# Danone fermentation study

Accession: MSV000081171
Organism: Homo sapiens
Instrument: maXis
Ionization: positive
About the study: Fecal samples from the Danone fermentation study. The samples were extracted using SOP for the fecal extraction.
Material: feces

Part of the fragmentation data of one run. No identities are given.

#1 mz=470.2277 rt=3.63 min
|Mass|intensity %|
|-----|-----|
|345.1443|100|
|470.2313|42|
|346.1429|29|
|317.1544|13|
|467.3043|13|
|468.2849|12|
|162.0963|9|
|173.1298|8|
|468.3164|8|
|187.0950|8|
|229.0970|7|
|233.1519|7|
|285.1593|7|
|449.2983|7|
|267.1048|7|
|285.1219|7|
|360.2520|7|
|299.1364|6|
|453.4787|6|
|329.1096|6|
|307.1588|6|
|185.1276|5|
|222.0094|5|
|173.0926|5|
|241.1234|5|
|268.1245|5|
|103.0250|5|
|151.0663|5|

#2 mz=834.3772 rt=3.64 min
|Mass|intensity %|
|-----|-----|
|180.1014|100|
|305.1845|16|
|530.1902|12|
|181.1036|11|
|834.3860|7|
|531.1995|5|

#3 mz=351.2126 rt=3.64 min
|Mass|intensity %|
|-----|-----|
|351.2148|100|
|349.1727|14|
|162.0928|5|
|189.1251|5|
|265.9868|4|
|166.0943|3|
|224.2401|3|
|292.2662|3|
|333.2187|3|
|208.0993|3|
|303.1458|3|
|145.1020|3|
|149.0934|3|
|331.1935|3|
|145.0510|3|
|255.0794|3|
|279.0949|2|
|125.0957|2|
|176.1100|2|
|216.1221|2|
|245.1302|2|
|327.7760|2|
|332.2263|2|
|196.0886|2|
|137.0641|2|
|151.0657|2|
|200.1476|2|
|313.1660|2|

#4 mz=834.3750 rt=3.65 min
|Mass|intensity %|
|-----|-----|
|180.1012|100|
|305.1861|31|
|834.3770|27|
|530.1985|20|
|306.1870|10|
|181.1037|8|
|531.1975|5|

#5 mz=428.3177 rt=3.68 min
|Mass|intensity %|
|-----|-----|
|428.3153|100|
|128.0705|11|
|191.1111|6|
|393.2172|5|
|161.1309|5|
|356.2251|5|
|426.2522|5|
|271.2057|5|
|133.1053|5|
|180.1046|5|
|418.7603|5|
|149.0350|5|
|116.0555|4|
|257.1629|4|
|191.0334|4|
|311.1991|3|
|412.2534|3|
|426.2031|3|
|161.0974|3|
|183.1154|3|
|146.1719|3|
|249.1726|3|
|371.1531|3|
|81.0711|3|
|410.2528|3|
|248.2182|3|
|253.1026|3|
|178.0919|3|

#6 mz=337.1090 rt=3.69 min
|Mass|intensity %|
|-----|-----|
|337.1040|100|
|335.1843|10|
|335.1379|1|
|319.2285|1|
|137.0228|1|
|300.0907|1|
|143.1406|1|
|146.0588|1|
|222.0737|1|
|163.0781|1|
|318.1563|1|
|204.0501|1|
|290.1586|1|
|159.0465|1|
|178.0828|1|
|305.0805|1|
|261.1025|1|
|124.0703|1|
|133.0964|1|
|140.9182|1|
|172.9590|1|
|318.2170|1|

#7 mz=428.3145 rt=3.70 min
|Mass|intensity %|
|-----|-----|
|428.3177|100|
|128.0672|13|
|161.1318|11|
|426.2904|11|
|167.0645|8|
|256.1583|8|
|332.1348|8|
|239.1672|7|
|393.2277|7|
|107.0800|6|
|271.2080|6|
|116.0700|5|
|180.1007|5|
|410.1553|5|
|141.0525|5|
|426.2315|5|
|162.0954|5|
|213.1213|5|
|291.7210|5|
|203.0718|5|
|264.0570|5|
|305.2137|5|
|355.7186|5|
|372.7007|5|
|384.1021|5|
|113.9589|4|
|222.1152|4|
|285.9460|4|

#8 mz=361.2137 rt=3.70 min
|Mass|intensity %|
|-----|-----|
|163.0741|100|
|236.1260|74|
|361.2101|19|
|134.0939|17|
|237.1305|15|
|105.0304|15|
|176.1092|13|
|83.0855|9|
|164.0754|8|
|194.1153|8|
|299.1638|8|
|180.1028|7|
|301.1836|7|
|359.1653|7|
|175.0860|7|
|204.0980|6|
|216.1545|6|
|236.0954|6|
|195.0267|6|
|307.1731|6|
|332.6877|6|
|119.0823|6|
|167.1092|5|
|232.0146|5|
|273.0562|5|
|85.0625|5|
|85.0268|5|
|166.0150|5|

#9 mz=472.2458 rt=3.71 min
|Mass|intensity %|
|-----|-----|
|472.2446|100|
|347.1614|48|
|287.1399|38|
|412.2271|18|
|302.1401|18|
|346.1459|16|
|195.0924|14|
|228.1255|13|
|261.1087|13|
|453.3345|13|
|345.1476|12|
|269.1300|12|
|173.0939|11|
|180.1019|11|
|214.1101|10|
|469.3491|10|
|209.0948|9|
|225.1079|9|
|168.0631|9|
|233.0657|8|
|348.1603|8|
|163.0728|8|
|366.1670|8|
|470.2390|7|
|329.1506|7|
|465.1836|7|
|127.1079|7|
|450.1132|7|

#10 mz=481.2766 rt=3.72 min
|Mass|intensity %|
|-----|-----|
|481.2765|100|
|463.2678|65|
|464.2733|23|
|427.2453|11|
|445.2602|9|
|99.0429|8|
|421.2618|6|
|233.1545|6|
|466.3036|6|
|133.1007|5|
|465.2662|5|
|409.2307|5|
|435.2716|4|
|403.2416|4|
|479.2546|4|
|187.1119|4|
|205.1241|4|
|325.1789|4|
|428.2480|4|
|150.0676|4|
|145.1059|3|
|239.1422|3|
|189.0893|3|
|199.1089|3|
|253.1501|3|
|171.0788|3|
|267.1713|3|
|159.1192|3|

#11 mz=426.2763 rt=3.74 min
|Mass|intensity %|
|-----|-----|
|426.2791|100|
|301.1893|50|
|302.1967|16|
|416.7281|15|
|194.1188|15|
|126.0899|12|
|401.1967|12|
|221.0401|11|
|313.1169|10|
|89.0564|10|
|149.0675|9|
|227.1460|9|
|367.2239|9|
|99.0829|9|
|173.1378|9|
|262.1431|8|
|121.0983|8|
|155.9847|8|
|273.1562|8|
|339.0983|8|
|407.2651|8|
|83.0842|8|
|118.0854|8|
|122.0971|8|
|371.1691|8|
|249.0968|7|
|381.6776|7|
|424.2454|7|

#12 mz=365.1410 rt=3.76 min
|Mass|intensity %|
|-----|-----|
|365.1358|100|
|259.1332|6|
|363.2116|4|
|193.1396|3|
|303.1642|3|
|289.0516|2|
|324.2404|2|
|133.0711|2|
|213.0889|2|
|242.2044|2|
|293.1091|2|
|349.1620|2|
|327.1895|2|
|183.0585|2|
|123.0652|2|
|351.2107|2|
|106.0355|2|
|245.1341|2|
|247.1184|2|
|345.2115|2|
|347.1495|2|
|153.0768|1|
|161.0620|1|
|253.1225|1|
|291.1137|1|
|347.1960|1|
|181.1345|1|
|253.1014|1|

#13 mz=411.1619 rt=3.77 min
|Mass|intensity %|
|-----|-----|
|411.1649|100|
|291.1211|22|
|351.1400|20|
|409.3119|19|
|165.0906|18|
|404.2288|15|
|330.1847|14|
|257.0406|14|
|291.1764|13|
|401.1411|13|
|285.0598|13|
|175.0690|12|
|408.9619|12|
|409.2760|12|
|247.1208|12|
|203.1315|11|
|99.0471|11|
|116.0648|11|
|241.1168|11|
|345.1880|11|
|385.1974|11|
|253.1714|11|
|393.1639|11|
|144.0848|10|
|389.1969|10|
|111.0752|10|
|153.0540|10|
|194.0963|10|

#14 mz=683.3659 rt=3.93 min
|Mass|intensity %|
|-----|-----|
|266.1024|100|
|391.1862|58|
|303.1736|56|
|194.1177|30|
|683.3651|27|
|204.1027|27|
|293.1888|26|
|365.1340|21|
|267.1048|20|
|220.0969|18|
|443.2321|17|
|319.2018|17|
|345.1808|16|
|329.1884|15|
|392.1870|12|
|338.1039|11|
|393.1965|10|
|445.2276|10|
|195.1207|9|
|268.1140|9|
|337.1066|9|
|178.0835|9|
|304.1767|8|
|470.2740|8|
|192.1011|8|
|168.0978|8|
|320.2033|8|
|205.1063|8|

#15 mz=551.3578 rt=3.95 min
|Mass|intensity %|
|-----|-----|
|551.3576|100|
|426.2764|44|
|301.1924|42|
|300.1813|20|
|549.3433|16|
|388.2845|14|
|299.1747|14|
|302.1989|12|
|427.2773|11|
|389.2892|6|
|197.0116|6|
|425.2646|5|
|426.2364|5|
|241.1718|5|
|162.0746|4|
|215.0247|4|
|261.1122|4|
|331.0618|3|
|313.1015|3|
|166.0849|3|
|272.1505|3|
|295.0844|3|
|533.3191|3|
|424.2603|3|
|198.1183|3|
|515.3051|3|
|197.1365|2|
|136.1072|2|

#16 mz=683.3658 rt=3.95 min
|Mass|intensity %|
|-----|-----|
|266.1011|100|
|391.1849|65|
|303.1683|41|
|194.1163|34|
|319.1999|33|
|345.1790|30|
|204.1032|26|
|126.0883|25|
|293.1849|22|
|267.1055|20|
|220.0967|19|
|268.1170|18|
|304.1743|18|
|178.0843|17|
|683.3585|16|
|392.1956|15|
|443.2325|15|
|222.1104|11|
|192.1013|11|
|595.3591|10|
|337.1039|10|
|365.1308|9|
|393.2088|9|
|329.1819|9|
|176.1053|8|
|338.1025|8|
|134.0979|7|
|205.1060|7|

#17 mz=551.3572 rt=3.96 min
|Mass|intensity %|
|-----|-----|
|551.3580|100|
|301.1906|60|
|426.2748|43|
|300.1846|18|
|427.2779|18|
|549.3434|16|
|388.2851|15|
|331.0623|12|
|515.1947|11|
|215.0211|7|
|302.1942|7|
|299.1743|7|
|166.0864|7|
|295.0845|5|
|179.0049|5|
|313.0965|5|
|227.1558|4|
|389.2905|4|
|160.9932|4|
|197.0107|4|
|533.3080|3|
|313.0479|3|
|332.0654|3|
|516.3038|3|
|333.0627|3|
|516.1945|3|
|228.1612|3|
|255.2116|3|

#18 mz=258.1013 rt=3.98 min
|Mass|intensity %|
|-----|-----|
|258.1012|100|
|215.0225|49|
|197.0120|32|
|179.0020|28|
|105.0325|24|
|197.0827|21|
|164.0771|21|
|206.0871|18|
|163.0766|14|
|160.9919|11|
|209.0680|10|
|198.0149|6|
|216.0274|6|
|145.0652|6|
|117.0904|6|
|191.0611|5|
|240.1334|4|
|166.0547|4|
|118.0935|3|
|173.0449|3|
|165.0806|3|
|189.0437|3|
|239.1252|3|
|199.0107|3|
|177.0685|2|
|117.0033|2|
|218.0651|2|
|185.0612|2|

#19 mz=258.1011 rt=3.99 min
|Mass|intensity %|
|-----|-----|
|258.1020|100|
|215.0224|39|
|197.0113|32|
|105.0320|30|
|197.0844|27|
|163.0747|23|
|179.0019|22|
|164.0778|18|
|206.0884|17|
|240.1292|11|
|160.9919|10|
|117.0882|8|
|118.0929|8|
|209.0668|7|
|191.0573|4|
|219.0299|4|
|214.9843|4|
|145.0653|4|
|189.0444|3|
|173.0456|3|
|180.0038|3|
|123.0430|3|
|163.0526|3|
|198.0116|3|
|216.0224|3|
|106.0351|2|
|207.0875|2|
|196.8417|2|

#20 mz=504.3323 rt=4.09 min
|Mass|intensity %|
|-----|-----|
|504.3333|100|
|444.3092|56|
|273.2210|37|
|161.1324|29|
|112.0869|16|
|261.1081|14|
|501.3749|13|
|274.2250|11|
|383.2873|10|
|267.1605|9|
|502.3370|9|
|445.3111|8|
|255.2116|7|
|485.3176|7|
|331.1947|7|
|502.2624|6|
|502.2886|6|
|502.3749|6|
|163.1106|6|
|166.0783|5|
|192.0882|5|
|426.2873|5|
|501.2497|5|
|147.1152|5|
|485.6824|5|
|243.1411|5|
|273.1608|5|
|161.1894|5|

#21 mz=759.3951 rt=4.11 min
|Mass|intensity %|
|-----|-----|
|303.1694|100|
|395.2341|86|
|595.3545|71|
|280.1327|53|
|759.3959|49|
|270.1516|42|
|304.1718|38|
|596.3566|36|
|210.1245|32|
|345.1837|31|
|396.2348|25|
|470.2744|24|
|405.2178|21|
|322.1887|20|
|281.1876|19|
|396.2020|16|
|757.2749|16|
|193.0983|16|
|342.1309|16|
|293.1868|15|
|653.6465|14|
|166.0854|14|
|167.0932|13|
|244.7539|13|
|281.1365|13|
|307.1915|13|
|378.2268|13|
|421.2321|13|

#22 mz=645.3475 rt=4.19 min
|Mass|intensity %|
|-----|-----|
|180.1013|100|
|645.3431|38|
|181.1035|26|
|305.1868|17|
|643.3375|17|
|343.2086|12|
|149.0588|12|
|643.2612|11|
|371.2175|11|
|331.1192|10|
|147.1135|9|
|271.1668|8|
|149.0826|8|
|126.0564|7|
|643.4242|7|
|137.0585|7|
|642.4734|7|
|178.0834|6|
|365.1160|6|
|435.2119|6|
|307.1041|6|
|351.1600|6|
|415.2794|6|
|628.3080|6|
|130.0635|6|
|207.1326|6|
|393.2357|6|
|146.0914|6|

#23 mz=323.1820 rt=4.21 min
|Mass|intensity %|
|-----|-----|
|323.1856|100|
|321.1641|19|
|149.0583|18|
|215.0199|15|
|304.1920|14|
|313.1316|13|
|157.0537|12|
|321.1938|12|
|293.1265|12|
|243.0515|11|
|143.0859|11|
|172.0891|10|
|206.0503|10|
|99.0795|10|
|257.2389|10|
|183.1027|9|
|218.1154|9|
|134.0946|9|
|137.0965|9|
|291.0979|9|
|305.2514|9|
|306.2088|9|
|314.1633|9|
|290.7888|8|
|313.1050|8|
|317.0803|8|
|154.1426|8|
|217.1228|8|

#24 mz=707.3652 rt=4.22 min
|Mass|intensity %|
|-----|-----|
|707.3654|100|
|582.2812|15|
|365.1364|15|
|290.1038|8|
|583.2767|7|
|457.1919|6|
|397.1751|6|
|564.2631|5|
|595.3472|5|
|366.1395|4|
|150.0899|4|
|596.3485|4|
|439.1871|3|
|285.1608|3|
|705.3582|3|
|324.1480|3|
|522.2607|3|
|345.1796|3|
|415.1901|3|
|689.3995|3|
|168.1009|3|
|367.2024|3|
|459.2062|3|
|339.1338|2|
|344.1740|2|
|393.1784|2|
|323.1362|2|
|291.1112|2|

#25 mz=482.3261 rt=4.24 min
|Mass|intensity %|
|-----|-----|
|104.1063|100|
|184.0713|94|
|482.3234|93|
|480.3505|39|
|124.9958|28|
|480.3043|23|
|175.1294|18|
|480.2539|18|
|466.3323|17|
|479.2702|15|
|464.3157|14|
|465.2874|13|
|197.0093|13|
|449.2942|13|
|185.8409|11|
|293.8187|11|
|185.0766|11|
|352.2980|11|
|479.2254|11|
|213.1275|10|
|139.1157|10|
|480.1929|9|
|355.2294|9|
|118.0836|9|
|251.0959|9|
|217.0979|8|
|471.2476|8|
|298.9500|8|

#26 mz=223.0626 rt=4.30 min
|Mass|intensity %|
|-----|-----|
|223.0641|100|
|105.0326|58|
|134.0944|33|
|172.9491|31|
|215.0207|30|
|201.0022|27|
|211.1001|27|
|140.0784|27|
|161.0971|25|
|188.0982|24|
|147.1140|21|
|141.9954|20|
|179.0313|20|
|118.9167|19|
|210.0760|19|
|106.0363|19|
|211.9959|19|
|154.0549|18|
|158.9572|18|
|179.0006|18|
|121.0978|17|
|130.9389|16|
|178.9643|16|
|213.0075|16|
|206.1494|15|
|120.9179|14|

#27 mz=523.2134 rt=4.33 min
|Mass|intensity %|
|-----|-----|
|523.2159|100|
|520.3327|23|
|521.3256|17|
|463.1972|16|
|403.1724|15|
|261.1130|13|
|132.0588|8|
|201.1294|8|
|128.0635|8|
|344.1494|7|
|485.3367|7|
|110.0690|7|
|498.5092|6|
|189.1151|6|
|199.1499|6|
|229.1588|6|
|503.2944|6|
|504.3605|6|
|504.3080|6|
|126.0951|5|
|117.0760|5|
|348.1906|5|
|251.2009|5|
|389.2835|5|
|468.2505|5|
|492.1131|5|
|257.1327|5|
|375.1239|5|

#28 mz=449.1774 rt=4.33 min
|Mass|intensity %|
|-----|-----|
|449.1734|100|
|433.3289|14|
|414.3017|14|
|447.2856|12|
|429.2988|12|
|263.1416|10|
|161.1295|10|
|123.1208|9|
|446.2997|8|
|277.1978|8|
|125.0918|8|
|145.0984|8|
|120.0808|8|
|413.3033|7|
|415.2299|7|
|415.3185|7|
|147.1166|6|
|269.1853|6|
|324.1670|6|
|169.0981|6|
|225.1106|6|
|363.1277|6|
|251.0359|6|
|377.2798|6|
|383.2386|6|
|199.1544|5|
|289.2007|5|
|309.1753|5|

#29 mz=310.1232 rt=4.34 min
|Mass|intensity %|
|-----|-----|
|166.9558|100|
|118.0306|40|
|100.0205|32|
|223.0179|30|
|116.0151|30|
|310.1246|22|
|254.0613|15|
|184.9657|14|
|293.2080|11|
|279.0810|10|
|198.0024|5|
|167.9533|5|
|195.1102|5|

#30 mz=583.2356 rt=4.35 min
|Mass|intensity %|
|-----|-----|
|583.2382|100|
|332.1014|31|
|523.2134|27|
|463.1925|24|
|580.3901|15|
|581.3676|14|
|524.2263|12|
|580.3384|11|
|224.1300|11|
|343.1475|10|
|202.1307|10|
|128.0607|9|
|143.0838|7|
|177.0228|7|
|180.1018|7|
|403.1722|7|
|348.1196|6|
|327.0923|6|
|387.1861|6|
|464.2030|6|
|525.2357|6|
|173.0977|6|
|155.0544|6|
|159.0783|6|
|204.0240|6|
|271.1510|6|
|338.1056|6|
|581.2648|6|
